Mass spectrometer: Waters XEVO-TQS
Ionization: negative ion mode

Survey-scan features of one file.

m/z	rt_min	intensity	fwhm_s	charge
207.808	4.96	4.9e6	145	-
255.566	4.96	4.8e6	37	-
178.806	4.96	4.7e6	71	-
283.670	4.96	4.1e6	26	-
150.765	4.96	3.5e6	58	-
254.606	4.96	3.1e6	47	-
449.853	4.96	3.0e6	126	-
284.374	4.96	2.8e6	47	-
255.822	4.96	1.8e6	32	-
206.335	4.96	1.7e6	21	-
282.838	5.01	8.6e6	100	-
203.326	5.01	7.9e6	116	-
125.796	5.01	7.2e6	79	-
125.988	5.01	7.1e6	92	-
207.488	5.01	4.0e6	24	-
150.637	5.01	3.9e6	26	-
449.917	5.01	3.3e6	82	-
284.118	5.01	3.2e6	26	-
151.021	5.01	3.1e6	84	-
314.975	5.01	2.8e6	11	-
297.242	5.01	2.8e6	40	-
224.069	5.01	2.7e6	47	-
310.429	5.01	2.6e6	71	-
150.701	5.01	2.6e6	53	-
314.910	5.01	1.8e6	24	-
214.658	5.05	1.0e7	76	-
255.310	5.05	8.2e6	103	-
255.438	5.05	7.1e6	92	-
212.481	5.05	6.9e6	71	-
206.207	5.05	6.0e6	95	-
282.646	5.05	5.9e6	90	-
216.322	5.05	4.5e6	74	-
339.045	5.05	3.3e6	150	-
312.926	5.05	3.2e6	53	-
283.798	5.05	3.0e6	26	-
301.403	5.05	2.8e6	155	-
146.923	5.05	2.7e6	50	-
284.502	5.05	2.4e6	40	-
127.588	5.05	2.4e6	37	-
450.686	5.05	2.1e6	47	-
314.718	5.05	2.0e6	16	-
213.249	5.05	2.0e6	37	-
206.143	5.09	1.0e7	148	-
255.182	5.09	8.8e6	105	-
123.747	5.09	8.0e6	119	-
123.683	5.09	7.7e6	103	-
126.052	5.09	7.2e6	97	-
310.685	5.09	5.8e6	124	-
179.254	5.09	5.1e6	63	-
126.180	5.09	4.5e6	42	-
150.893	5.09	3.9e6	34	-
303.387	5.09	3.7e6	71	-
204.287	5.09	3.6e6	61	-
221.764	5.09	2.7e6	18	-
477.955	5.09	2.6e6	24	-
478.403	5.09	2.5e6	126	-
477.827	5.09	2.5e6	34	-
221.508	5.09	2.4e6	40	-
221.636	5.09	2.2e6	37	-
127.845	5.09	2.1e6	29	-
123.619	5.14	7.1e6	97	-
125.732	5.14	6.9e6	58	-
205.311	5.14	6.3e6	150	-
125.668	5.14	6.3e6	108	-
303.323	5.14	6.0e6	16	-
125.604	5.14	6.0e6	42	-
305.884	5.14	5.6e6	50	-
125.540	5.14	5.5e6	90	-
203.262	5.14	5.3e6	124	-
303.644	5.14	5.0e6	45	-
303.516	5.14	4.8e6	26	-
303.195	5.14	4.5e6	53	-
205.247	5.14	3.8e6	142	-
303.259	5.14	3.7e6	40	-
301.595	5.14	3.3e6	82	-
303.900	5.14	3.3e6	34	-
223.941	5.14	3.2e6	26	-
151.213	5.14	2.5e6	84	-
314.270	5.14	2.3e6	26	-
200.765	5.14	2.1e6	32	-
284.566	5.14	1.9e6	24	-
449.661	5.14	1.8e6	37	-
221.380	5.14	1.8e6	16	-
301.147	5.14	1.7e6	32	-
225.669	5.14	1.7e6	13	-
174.645	5.14	1.4e6	18	-
123.939	5.18	9.5e6	69	-
124.003	5.18	8.4e6	140	-
216.386	5.18	7.4e6	126	-
125.924	5.18	7.1e6	103	-
123.491	5.18	6.1e6	108	-
223.749	5.18	4.0e6	34	-
299.290	5.18	3.3e6	32	-
284.310	5.18	2.8e6	63	-
225.861	5.18	2.8e6	16	-
200.829	5.18	2.6e6	74	-
296.346	5.18	2.6e6	61	-
200.958	5.18	2.6e6	55	-
223.493	5.18	2.4e6	24	-
207.296	5.18	2.0e6	29	-
201.214	5.18	1.9e6	45	-
212.993	5.23	8.8e6	111	-
255.054	5.23	8.7e6	116	-
254.670	5.23	6.7e6	79	-
217.347	5.23	6.1e6	95	-
223.813	5.23	5.2e6	13	-
303.708	5.23	5.0e6	45	-
303.836	5.23	4.4e6	42	-
304.028	5.23	4.1e6	34	-
223.557	5.23	3.0e6	92	-
124.259	5.23	2.9e6	53	-
314.526	5.23	2.8e6	42	-
222.020	5.23	2.4e6	45	-
478.275	5.23	2.3e6	124	-
174.773	5.23	2.1e6	84	-
306.076	5.23	1.8e6	24	-
127.717	5.23	1.6e6	29	-
245.131	5.27	1.0e7	11	-
244.811	5.27	8.7e6	11	-
244.619	5.27	8.4e6	11	-
245.259	5.27	7.7e6	11	-
244.491	5.27	7.4e6	11	-
244.555	5.27	7.0e6	11	-
245.323	5.27	5.8e6	11	-
312.862	5.27	3.8e6	66	-
296.730	5.27	3.6e6	53	-
223.621	5.27	3.5e6	79	-
312.734	5.27	3.3e6	74	-
301.467	5.27	3.3e6	95	-
325.537	5.27	2.7e6	24	-
301.787	5.27	2.5e6	53	-
146.731	5.27	2.1e6	24	-
339.557	5.27	1.8e6	24	-
283.350	5.31	9.8e6	103	-
114.400	5.31	9.6e6	108	-
212.865	5.31	8.6e6	108	-
310.749	5.31	5.5e6	129	-
179.126	5.31	5.1e6	92	-
207.680	5.31	5.1e6	84	-
283.606	5.31	4.6e6	82	-
208.000	5.31	3.4e6	47	-
312.158	5.31	2.8e6	113	-
449.789	5.31	2.8e6	79	-
450.750	5.31	2.6e6	29	-
311.518	5.31	2.2e6	45	-
301.211	5.31	2.1e6	47	-
292.184	5.31	1.9e6	26	-
204.351	5.31	1.7e6	42	-
294.553	5.36	4.5e6	40	-
294.489	5.36	4.4e6	113	-
207.552	5.36	3.9e6	82	-
294.425	5.36	3.7e6	137	-
255.630	5.36	3.6e6	34	-
339.429	5.36	3.6e6	79	-
478.019	5.36	3.1e6	113	-
147.051	5.36	2.7e6	40	-
147.115	5.36	2.3e6	42	-
127.909	5.36	2.2e6	13	-
324.513	5.36	2.2e6	32	-
217.795	5.36	1.9e6	40	-
128.101	5.36	1.7e6	37	-
94.808	5.36	1.7e6	11	-
401.459	5.36	1.6e6	18	-
212.929	5.40	1.0e7	79	-
207.872	5.40	6.4e6	45	-
312.798	5.40	5.1e6	32	-
295.065	5.40	4.0e6	42	-
312.350	5.40	4.0e6	29	-
292.889	5.40	3.8e6	71	-
303.772	5.40	3.6e6	100	-
296.794	5.40	3.6e6	82	-
312.606	5.40	3.5e6	158	-
478.339	5.40	3.1e6	87	-
478.147	5.40	2.8e6	108	-
301.339	5.40	2.8e6	69	-
313.054	5.40	2.7e6	32	-
314.718	5.40	2.5e6	18	-
296.282	5.40	2.4e6	29	-
304.092	5.40	2.1e6	50	-
310.237	5.40	1.3e6	13	-
204.159	5.45	1.0e7	155	-
213.057	5.45	7.4e6	82	-
204.223	5.45	7.1e6	66	-
312.222	5.45	4.4e6	119	-
165.042	5.45	4.4e6	32	-
292.761	5.45	4.1e6	76	-
293.017	5.45	3.7e6	155	-
293.081	5.45	3.0e6	58	-
449.725	5.45	2.8e6	53	-
314.654	5.45	2.5e6	37	-
284.054	5.45	2.4e6	134	-
314.975	5.45	2.4e6	13	-
478.531	5.45	2.3e6	34	-
299.162	5.45	2.2e6	71	-
165.298	5.45	2.2e6	47	-
174.965	5.45	2.1e6	55	-
255.694	5.45	2.0e6	24	-
296.218	5.45	1.8e6	21	-
164.978	5.49	4.4e6	47	-
165.234	5.49	4.1e6	32	-
